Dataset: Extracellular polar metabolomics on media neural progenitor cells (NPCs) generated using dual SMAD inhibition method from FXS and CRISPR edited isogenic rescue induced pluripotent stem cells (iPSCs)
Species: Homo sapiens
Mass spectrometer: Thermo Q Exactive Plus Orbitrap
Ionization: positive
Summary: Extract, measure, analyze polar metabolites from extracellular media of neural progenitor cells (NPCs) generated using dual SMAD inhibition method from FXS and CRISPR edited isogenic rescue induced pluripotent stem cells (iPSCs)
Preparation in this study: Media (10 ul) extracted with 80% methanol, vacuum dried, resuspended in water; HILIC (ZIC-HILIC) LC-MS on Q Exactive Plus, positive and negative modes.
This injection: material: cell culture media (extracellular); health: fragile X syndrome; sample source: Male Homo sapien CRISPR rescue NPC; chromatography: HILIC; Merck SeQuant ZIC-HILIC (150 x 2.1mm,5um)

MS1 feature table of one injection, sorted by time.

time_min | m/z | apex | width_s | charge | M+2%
9.40 | 156.138 | 5.0e4 | 19 | - | -
9.42 | 475.098 | 2.0e5 | 11 | - | -
9.42 | 167.093 | 7.5e4 | 43 | - | -
9.42 | 155.129 | 5.2e4 | 39 | - | -
9.45 | 104.141 | 1.9e5 | 11 | - | -
9.45 | 136.097 | 9.0e4 | 96 | - | -
9.45 | 130.106 | 7.0e4 | 19 | - | -
9.45 | 197.017 | 6.0e4 | 19 | - | -
9.45 | 112.040 | 5.8e4 | 17 | - | -
9.45 | 116.118 | 3.9e4 | 26 | - | -
9.47 | 104.096 | 2.0e5 | 16 | - | -
9.47 | 275.091 | 6.8e4 | 17 | - | -
9.47 | 148.108 | 6.1e4 | 36 | - | -
9.47 | 164.082 | 4.3e4 | 22 | - | -
9.49 | 263.013 | 1.8e5 | 26 | - | -
9.52 | 118.091 | 8.9e4 | 13 | - | -
9.52 | 215.102 | 7.0e4 | 26 | - | -
9.52 | 320.004 | 6.3e4 | 9 | - | -
9.52 | 75.056 | 5.0e4 | 11 | - | -
9.54 | 171.116 | 5.7e4 | 13 | - | -
9.54 | 105.074 | 5.1e4 | 11 | - | -
9.54 | 97.040 | 4.7e4 | 13 | - | -
9.56 | 126.103 | 4.6e5 | 9 | - | -
9.56 | 105.099 | 8.7e4 | 56 | - | -
9.56 | 150.112 | 7.6e4 | 13 | - | -
9.56 | 284.994 | 7.4e4 | 33 | - | -
9.56 | 180.044 | 6.3e4 | 58 | - | -
9.59 | 209.149 | 1.8e5 | 68 | - | -
9.59 | 142.050 | 7.5e4 | 19 | - | -
9.59 | 326.228 | 7.0e4 | 50 | - | -
9.59 | 163.144 | 6.5e4 | 7 | - | -
9.59 | 153.121 | 6.4e4 | 10 | - | -
9.59 | 158.117 | 6.0e4 | 19 | - | -
9.61 | 260.044 | 6.9e4 | 11 | - | -
9.61 | 133.079 | 4.0e4 | 20 | - | -
9.61 | 417.376 | 3.9e4 | 14 | - | -
9.61 | 75.094 | 3.8e4 | 13 | - | -
9.64 | 206.024 | 1.4e5 | 14 | - | -
9.64 | 180.102 | 5.5e4 | 29 | - | -
9.64 | 298.197 | 5.5e4 | 21 | - | -
9.64 | 328.207 | 4.1e4 | 13 | - | -
9.66 | 244.066 | 2.2e5 | 14 | - | -
9.66 | 214.099 | 6.8e4 | 19 | - | -
9.66 | 285.093 | 6.7e4 | 7 | - | -
9.66 | 75.057 | 5.8e4 | 17 | - | -
9.66 | 208.108 | 3.3e4 | 10 | - | -
9.68 | 215.677 | 6.8e4 | 21 | - | -
9.68 | 142.122 | 5.5e4 | 10 | - | -
9.68 | 301.070 | 5.4e4 | 7 | - | -
9.68 | 168.149 | 5.1e4 | 13 | - | -
9.68 | 89.060 | 4.5e4 | 14 | - | -
9.71 | 150.077 | 1.3e5 | 40 | - | -
9.71 | 91.054 | 1.2e5 | 22 | - | -
9.71 | 243.032 | 1.0e5 | 14 | - | -
9.71 | 196.116 | 7.4e4 | 13 | - | -
9.71 | 192.098 | 6.1e4 | 7 | - | -
9.71 | 126.066 | 5.6e4 | 17 | - | -
9.71 | 186.196 | 5.3e4 | 13 | - | -
9.73 | 222.116 | 6.4e4 | 7 | - | -
9.73 | 100.024 | 5.8e4 | 26 | - | -
9.73 | 312.212 | 5.6e4 | 14 | - | -
9.73 | 213.094 | 4.8e4 | 10 | - | -
9.76 | 105.099 | 7.4e4 | 10 | - | -
9.76 | 143.048 | 6.1e4 | 11 | - | -
9.78 | 132.121 | 2.1e5 | 24 | - | -
9.78 | 155.982 | 9.6e4 | 79 | - | -
9.78 | 94.045 | 7.9e4 | 26 | - | -
9.78 | 72.045 | 7.7e4 | 176 | - | -
9.80 | 198.001 | 7.2e4 | 21 | - | -
9.80 | 106.051 | 5.0e4 | 11 | - | -
9.83 | 104.099 | 4.5e5 | 7 | - | -
9.83 | 114.078 | 9.2e4 | 90 | - | -
9.83 | 131.082 | 9.1e4 | 210 | - | -
9.83 | 221.017 | 6.9e4 | 32 | - | -
9.85 | 104.098 | 3.6e5 | 17 | - | -
9.85 | 104.141 | 3.3e5 | 13 | - | -
9.85 | 151.035 | 6.8e4 | 17 | - | -
9.87 | 126.102 | 3.6e5 | 6 | - | -
9.87 | 190.071 | 7.5e4 | 70 | - | -
9.87 | 163.133 | 6.9e4 | 17 | - | -
9.87 | 185.077 | 6.4e4 | 16 | - | -
9.87 | 256.983 | 5.5e4 | 16 | - | -
9.87 | 188.139 | 5.3e4 | 20 | - | -
9.90 | 375.937 | 1.1e5 | 21 | - | -
9.90 | 89.073 | 7.4e4 | 53 | - | -
9.90 | 253.147 | 6.6e4 | 13 | - | -
9.90 | 452.880 | 6.6e4 | 27 | - | -
9.90 | 140.126 | 5.7e4 | 34 | - | -
9.90 | 186.944 | 4.3e4 | 32 | - | -
9.92 | 221.186 | 4.9e5 | 21 | - | -
9.92 | 259.950 | 6.5e4 | 56 | - | -
9.95 | 104.113 | 4.6e5 | 17 | - | -
9.95 | 104.101 | 3.6e5 | 14 | - | -
9.95 | 104.142 | 3.1e5 | 14 | - | -
9.95 | 104.096 | 3.0e5 | 11 | - | -
9.95 | 181.031 | 1.5e5 | 11 | - | -
9.95 | 91.054 | 9.7e4 | 13 | - | -
9.95 | 150.055 | 6.7e4 | 328 | - | -
9.95 | 249.144 | 6.6e4 | 6 | - | -
9.97 | 218.128 | 1.1e5 | 9 | - | -
9.97 | 192.032 | 1.0e5 | 13 | - | -
9.97 | 220.133 | 9.1e4 | 114 | - | -
9.97 | 337.171 | 7.3e4 | 19 | - | -
9.97 | 142.050 | 7.1e4 | 11 | - | -
9.97 | 168.138 | 6.4e4 | 13 | - | -
9.97 | 282.119 | 5.5e4 | 21 | - | -
9.97 | 192.098 | 5.4e4 | 16 | - | -
9.97 | 190.155 | 3.8e4 | 10 | - | -
9.99 | 182.084 | 1.9e5 | 20 | - | -
9.99 | 190.126 | 4.6e4 | 13 | - | -
10.02 | 90.080 | 4.9e4 | 10 | - | -
10.02 | 264.973 | 4.7e4 | 17 | - | -
10.04 | 265.096 | 2.5e5 | 27 | - | -
10.04 | 198.079 | 1.0e5 | 47 | - | -
10.04 | 122.066 | 9.7e4 | 10 | - | -
10.04 | 94.045 | 6.3e4 | 14 | - | -
10.04 | 203.102 | 6.2e4 | 16 | - | -
10.04 | 97.040 | 6.0e4 | 10 | - | -
10.04 | 215.677 | 5.8e4 | 16 | - | -
10.04 | 284.125 | 5.3e4 | 20 | - | -
10.04 | 128.107 | 4.5e4 | 13 | - | -
10.07 | 180.044 | 6.7e4 | 50 | - | -
10.07 | 96.958 | 6.6e4 | 33 | - | -
10.07 | 122.096 | 5.4e4 | 7 | - | -
10.07 | 174.160 | 5.3e4 | 49 | - | -
10.07 | 79.022 | 5.1e4 | 9 | - | -
10.09 | 248.196 | 7.8e4 | 17 | - | -
10.09 | 195.974 | 7.2e4 | 11 | - | -
10.09 | 100.051 | 5.3e4 | 30 | - | -
10.09 | 105.074 | 5.0e4 | 11 | - | -
10.11 | 163.098 | 3.0e5 | 33 | - | -
10.11 | 197.008 | 1.3e5 | 66 | - | -
10.11 | 242.284 | 8.0e4 | 37 | - | -
10.11 | 120.972 | 7.5e4 | 42 | - | -
10.11 | 215.102 | 6.4e4 | 79 | - | -
10.14 | 124.078 | 4.9e4 | 11 | - | -
10.14 | 175.090 | 4.4e4 | 10 | - | -
10.16 | 165.068 | 1.3e5 | 39 | - | -
10.16 | 113.030 | 1.2e5 | 20 | - | -
10.16 | 148.108 | 6.6e4 | 81 | - | -
10.16 | 173.201 | 4.7e4 | 11 | - | -
10.16 | 160.116 | 4.0e4 | 10 | - | -
10.19 | 180.087 | 4.8e4 | 30 | - | -
10.19 | 259.190 | 4.3e4 | 11 | - | -
10.19 | 117.139 | 4.1e4 | 17 | - | -
10.21 | 126.103 | 5.1e5 | 23 | - | -
10.21 | 268.109 | 2.4e5 | 32 | - | -
10.21 | 263.096 | 7.6e4 | 39 | - | -
10.21 | 221.017 | 6.6e4 | 49 | - | -
10.21 | 149.082 | 6.3e4 | 49 | - | -
10.23 | 155.092 | 1.2e5 | 23 | - | -
10.23 | 122.067 | 1.1e5 | 20 | - | -
10.23 | 126.037 | 8.2e4 | 26 | - | -
10.23 | 140.101 | 7.2e4 | 20 | - | -
10.23 | 278.994 | 7.0e4 | 62 | - | -
10.23 | 198.123 | 6.0e4 | 27 | - | -
10.23 | 158.117 | 5.1e4 | 16 | - | -
10.23 | 114.104 | 3.8e4 | 13 | - | -
10.26 | 452.880 | 7.6e4 | 42 | - | -
10.26 | 174.102 | 7.3e4 | 117 | - | -
10.26 | 152.082 | 6.9e4 | 22 | - | -
10.26 | 71.061 | 6.0e4 | 37 | - | -
10.26 | 200.092 | 5.5e4 | 163 | - | -
10.26 | 163.144 | 4.6e4 | 12 | - | -
10.28 | 122.076 | 8.9e4 | 14 | - | -
10.28 | 209.092 | 5.2e4 | 10 | - | -
10.28 | 305.097 | 5.1e4 | 6 | - | -
10.30 | 130.123 | 1.0e5 | 23 | - | -
10.30 | 166.134 | 9.8e4 | 23 | - | -
10.30 | 159.091 | 8.2e4 | 46 | - | -
10.30 | 142.105 | 6.6e4 | 166 | - | -
10.30 | 487.204 | 5.8e4 | 10 | - | -
10.30 | 153.121 | 5.6e4 | 17 | - | -
10.30 | 313.104 | 5.5e4 | 6 | - | -
10.30 | 148.060 | 5.1e4 | 10 | - | -
10.33 | 175.144 | 1.7e5 | 45 | - | -
10.33 | 150.077 | 1.5e5 | 6 | - | -
10.33 | 464.129 | 8.3e4 | 10 | - | -
10.33 | 332.331 | 7.8e4 | 24 | - | -
10.33 | 168.149 | 7.2e4 | 11 | - | -
10.33 | 248.233 | 4.9e4 | 17 | - | -
10.35 | 442.146 | 5.1e5 | 12 | 1 | -
10.35 | 122.006 | 1.5e5 | 65 | - | -
10.35 | 265.130 | 1.1e5 | 11 | - | -
10.35 | 427.095 | 8.7e4 | 39 | - | -
10.35 | 182.092 | 7.1e4 | 118 | - | -
10.38 | 295.093 | 2.2e5 | 13 | - | -
10.38 | 248.196 | 6.0e4 | 29 | - | -
10.38 | 172.133 | 5.3e4 | 20 | - | -
10.40 | 100.025 | 5.3e4 | 150 | - | -
10.40 | 87.056 | 5.3e4 | 91 | - | -
10.40 | 365.206 | 5.3e4 | 14 | - | -
10.42 | 134.117 | 3.1e5 | 23 | - | -
10.42 | 167.093 | 6.9e4 | 111 | - | -
10.42 | 158.117 | 6.6e4 | 153 | - | -
10.42 | 147.149 | 5.9e4 | 26 | - | -
10.42 | 239.160 | 5.6e4 | 24 | - | -
10.45 | 74.099 | 4.6e4 | 13 | - | -
10.45 | 156.065 | 4.3e4 | 12 | - | -
10.47 | 128.953 | 2.3e5 | 112 | - | -
10.47 | 136.076 | 6.2e4 | 72 | - | -
10.47 | 130.106 | 4.6e4 | 27 | - | -
10.47 | 150.095 | 4.0e4 | 14 | - | -
10.47 | 195.974 | 3.7e4 | 14 | - | -
10.50 | 105.106 | 8.0e4 | 16 | - | -
10.50 | 164.070 | 5.0e4 | 27 | - | -
10.50 | 127.106 | 4.8e4 | 32 | - | -
10.50 | 351.937 | 4.4e4 | 29 | - | -
10.50 | 215.157 | 3.8e4 | 13 | - | -
10.50 | 178.126 | 3.4e4 | 12 | - | -
10.52 | 250.176 | 6.0e4 | 37 | - | -
10.52 | 400.244 | 4.4e4 | 17 | - | -
10.52 | 188.139 | 4.4e4 | 16 | - | -
10.52 | 124.089 | 3.9e4 | 14 | - | -
10.54 | 188.176 | 1.7e5 | 37 | - | -
10.54 | 88.079 | 1.0e5 | 30 | - | -
10.54 | 282.202 | 7.7e4 | 32 | - | -
10.54 | 179.081 | 6.9e4 | 58 | - | -
10.54 | 388.341 | 5.9e4 | 130 | - | -
10.54 | 176.139 | 5.2e4 | 22 | - | -
10.54 | 96.958 | 5.0e4 | 16 | - | -
10.57 | 161.128 | 7.9e4 | 55 | - | -
10.57 | 210.123 | 7.5e4 | 108 | - | -
10.57 | 311.944 | 6.6e4 | 88 | - | -
10.57 | 208.133 | 5.4e4 | 48 | - | -
10.57 | 89.060 | 4.7e4 | 30 | - | -
10.59 | 250.051 | 1.7e5 | 12 | - | -
10.59 | 156.042 | 1.6e5 | 26 | - | -
10.59 | 118.082 | 1.2e5 | 27 | - | -
10.59 | 206.025 | 1.2e5 | 7 | - | -
10.59 | 144.102 | 1.2e5 | 53 | - | -
10.59 | 106.099 | 1.2e5 | 40 | - | -
10.59 | 142.050 | 8.1e4 | 126 | - | -
10.59 | 142.134 | 8.0e4 | 49 | - | -
10.59 | 204.179 | 6.9e4 | 37 | - | -
10.59 | 312.212 | 6.8e4 | 23 | - | -
10.59 | 313.175 | 5.9e4 | 72 | - | -
10.59 | 127.050 | 5.8e4 | 136 | - | -
10.59 | 147.168 | 4.9e4 | 27 | - | -
10.62 | 105.099 | 8.9e4 | 23 | - | -
10.62 | 137.984 | 8.0e4 | 39 | - | -
10.64 | 158.129 | 1.8e5 | 25 | - | -
10.64 | 190.097 | 7.4e4 | 104 | - | -
10.64 | 298.197 | 7.1e4 | 33 | - | -
10.64 | 256.983 | 6.2e4 | 45 | - | -
10.64 | 112.039 | 4.7e4 | 30 | - | -
10.64 | 79.022 | 4.4e4 | 16 | - | -
10.64 | 130.097 | 3.9e4 | 12 | - | -
10.64 | 168.098 | 3.7e4 | 9 | - | -
10.67 | 101.116 | 5.3e4 | 79 | - | -
10.67 | 128.107 | 5.1e4 | 23 | - | -
10.67 | 163.144 | 4.0e4 | 19 | - | -
10.69 | 148.087 | 5.5e4 | 84 | - | -
10.69 | 221.092 | 3.6e4 | 12 | - | -
10.71 | 177.095 | 4.4e4 | 32 | - | -
10.71 | 316.189 | 4.0e4 | 9 | - | -
10.71 | 253.147 | 4.0e4 | 22 | - | -
10.71 | 157.028 | 3.5e4 | 13 | - | -
10.74 | 153.121 | 4.7e4 | 12 | - | -
10.74 | 168.149 | 4.2e4 | 25 | - | -
10.74 | 206.067 | 3.5e4 | 10 | - | -
10.74 | 83.086 | 3.2e4 | 13 | - | -
10.76 | 212.139 | 2.6e5 | 74 | - | -
10.76 | 183.113 | 2.0e5 | 108 | - | -
10.76 | 196.116 | 6.2e4 | 97 | - | -
10.76 | 225.123 | 5.3e4 | 27 | - | -
10.76 | 222.123 | 4.6e4 | 32 | - | -
10.79 | 236.139 | 4.5e4 | 12 | - | -
10.79 | 122.086 | 3.8e4 | 24 | - | -
10.79 | 130.097 | 3.6e4 | 12 | - | -
10.81 | 91.055 | 1.1e5 | 22 | - | -
10.81 | 234.185 | 6.2e4 | 9 | - | -
10.81 | 184.108 | 6.2e4 | 71 | - | -
10.81 | 100.040 | 4.1e4 | 19 | - | -
10.81 | 214.126 | 4.1e4 | 22 | - | -
10.83 | 262.887 | 6.8e4 | 20 | - | -
10.83 | 180.138 | 5.6e4 | 143 | - | -
10.83 | 172.133 | 3.8e4 | 25 | - | -
10.86 | 218.974 | 1.4e5 | 20 | - | -
10.86 | 276.964 | 9.0e4 | 14 | - | -
10.86 | 186.076 | 4.2e4 | 36 | - | -
10.86 | 240.142 | 3.7e4 | 16 | - | -
10.86 | 122.076 | 3.4e4 | 12 | - | -
10.88 | 202.997 | 2.8e5 | 23 | - | -
10.88 | 166.014 | 6.3e4 | 13 | - | -
10.88 | 220.916 | 5.1e4 | 13 | - | -
10.88 | 281.919 | 5.1e4 | 16 | - | -
10.88 | 195.088 | 4.9e4 | 19 | - | -
10.88 | 297.897 | 4.8e4 | 16 | - | -
10.88 | 146.027 | 4.6e4 | 14 | - | -
10.88 | 156.102 | 4.6e4 | 30 | - | -
10.88 | 123.060 | 3.8e4 | 6 | - | -
10.88 | 192.098 | 3.6e4 | 20 | - | -
10.88 | 228.134 | 3.5e4 | 14 | - | -
10.88 | 269.211 | 3.4e4 | 13 | - | -
10.91 | 428.275 | 1.7e5 | 39 | - | -
10.91 | 244.023 | 1.6e5 | 23 | - | -
10.91 | 190.071 | 1.0e5 | 16 | - | -
10.91 | 212.084 | 1.0e5 | 14 | - | -
10.91 | 214.098 | 1.0e5 | 22 | - | -
10.91 | 221.008 | 9.3e4 | 22 | - | -
10.91 | 212.105 | 8.2e4 | 12 | - | -
10.91 | 103.087 | 8.2e4 | 52 | - | -
10.91 | 213.094 | 8.0e4 | 22 | - | -
10.91 | 180.087 | 7.4e4 | 66 | - | -
10.91 | 292.942 | 6.9e4 | 13 | - | -
10.91 | 296.045 | 6.3e4 | 33 | - | -
10.91 | 118.092 | 5.3e4 | 13 | - | -
10.91 | 248.112 | 5.2e4 | 26 | - | -
10.91 | 178.072 | 4.9e4 | 23 | - | -
10.91 | 285.200 | 3.8e4 | 13 | - | -
10.91 | 285.963 | 3.6e4 | 12 | - | -
10.91 | 106.051 | 3.3e4 | 12 | - | -
10.93 | 164.128 | 5.3e5 | 25 | 1 | -
10.93 | 195.106 | 2.1e5 | 23 | - | -
10.93 | 118.090 | 1.1e5 | 101 | - | -
10.93 | 207.017 | 4.6e4 | 39 | - | -
10.93 | 137.983 | 4.0e4 | 7 | - | -
10.93 | 198.112 | 3.5e4 | 13 | - | -
10.95 | 84.045 | 2.6e5 | 69 | - | -
10.95 | 151.086 | 2.3e5 | 111 | - | -
10.95 | 118.082 | 1.2e5 | 24 | - | -
10.95 | 204.123 | 9.2e4 | 82 | - | -
10.95 | 212.085 | 8.4e4 | 14 | - | -
10.95 | 180.113 | 6.5e4 | 140 | - | -
10.95 | 123.051 | 5.5e4 | 26 | - | -
10.95 | 291.118 | 4.6e4 | 14 | - | -
10.95 | 101.060 | 4.3e4 | 48 | - | -
10.95 | 97.029 | 4.3e4 | 12 | - | -
10.95 | 112.039 | 4.3e4 | 7 | - | -
10.95 | 148.060 | 4.2e4 | 13 | - | -
10.95 | 237.196 | 4.2e4 | 35 | - | -
10.95 | 400.243 | 3.4e4 | 19 | - | -
10.98 | 309.129 | 2.9e5 | 17 | - | -
10.98 | 142.938 | 1.7e5 | 23 | - | -
10.98 | 260.001 | 8.7e4 | 22 | - | -
10.98 | 194.093 | 7.2e4 | 82 | - | -
10.98 | 268.089 | 5.7e4 | 159 | - | -
10.98 | 429.278 | 5.5e4 | 20 | - | -
11.00 | 284.196 | 2.2e5 | 22 | - | -
11.00 | 222.116 | 1.7e5 | 17 | - | -
11.00 | 126.066 | 5.3e4 | 98 | - | -
11.00 | 150.091 | 5.3e4 | 39 | - | -
11.00 | 201.160 | 4.8e4 | 9 | - | -
11.00 | 268.118 | 4.8e4 | 10 | - | -
11.00 | 215.157 | 4.5e4 | 14 | - | -
11.00 | 154.050 | 3.9e4 | 17 | - | -
11.00 | 95.086 | 3.4e4 | 19 | - | -
11.03 | 224.979 | 1.4e5 | 13 | - | -
11.03 | 240.956 | 5.0e4 | 14 | - | -
11.03 | 204.994 | 4.9e4 | 16 | - | -
11.03 | 166.105 | 3.9e4 | 14 | - | -
11.03 | 160.116 | 3.5e4 | 16 | - | -
11.03 | 203.102 | 3.4e4 | 17 | - | -
11.03 | 219.106 | 3.1e4 | 13 | - | -
11.05 | 182.129 | 1.4e5 | 110 | - | -
11.05 | 251.096 | 1.1e5 | 36 | - | -
11.05 | 152.082 | 4.8e4 | 61 | - | -
11.05 | 192.138 | 4.4e4 | 58 | - | -
11.05 | 134.071 | 3.8e4 | 12 | - | -
11.07 | 164.920 | 7.7e4 | 16 | - | -
11.10 | 188.176 | 9.5e4 | 20 | - | -
11.10 | 210.133 | 4.8e4 | 38 | - | -
11.10 | 206.067 | 4.2e4 | 16 | - | -
11.10 | 164.082 | 3.8e4 | 10 | - | -
11.12 | 150.077 | 1.6e5 | 140 | - | -
11.12 | 316.189 | 6.0e4 | 23 | - | -
11.12 | 176.139 | 5.1e4 | 65 | - | -
11.12 | 164.070 | 4.8e4 | 62 | - | -
11.12 | 133.101 | 4.1e4 | 12 | - | -
11.12 | 161.071 | 3.9e4 | 29 | - | -
11.15 | 175.086 | 7.1e4 | 75 | - | -
11.15 | 172.112 | 4.4e4 | 27 | - | -
11.19 | 126.103 | 4.7e5 | 6 | - | -
11.19 | 188.139 | 4.2e4 | 30 | - | -
11.19 | 156.065 | 4.1e4 | 27 | - | -
11.19 | 147.055 | 3.9e4 | 32 | - | -
11.19 | 119.040 | 3.6e4 | 33 | - | -
11.22 | 118.082 | 1.1e5 | 46 | - | -
11.22 | 105.099 | 9.4e4 | 36 | - | -
11.22 | 168.138 | 4.5e4 | 87 | - | -
11.22 | 75.094 | 4.3e4 | 68 | - | -
11.22 | 122.077 | 3.7e4 | 13 | - | -
11.24 | 189.160 | 2.3e5 | 27 | - | -
11.24 | 191.081 | 9.6e4 | 102 | - | -
11.24 | 159.092 | 6.7e4 | 25 | - | -
11.24 | 178.105 | 5.0e4 | 9 | - | -
11.24 | 117.066 | 4.8e4 | 16 | - | -
11.24 | 217.007 | 4.5e4 | 19 | - | -
11.24 | 269.211 | 3.8e4 | 39 | - | -
11.27 | 193.097 | 1.8e5 | 89 | - | -
11.27 | 230.150 | 1.2e5 | 51 | - | -
11.27 | 169.133 | 6.6e4 | 177 | - | -
11.27 | 74.099 | 5.1e4 | 14 | - | -
11.27 | 150.091 | 4.2e4 | 7 | - | -
11.27 | 130.097 | 4.1e4 | 13 | - | -
11.27 | 184.144 | 3.8e4 | 7 | - | -
11.29 | 118.083 | 1.1e5 | 16 | - | -
11.29 | 141.121 | 1.0e5 | 124 | - | -
11.29 | 117.139 | 5.6e4 | 72 | - | -
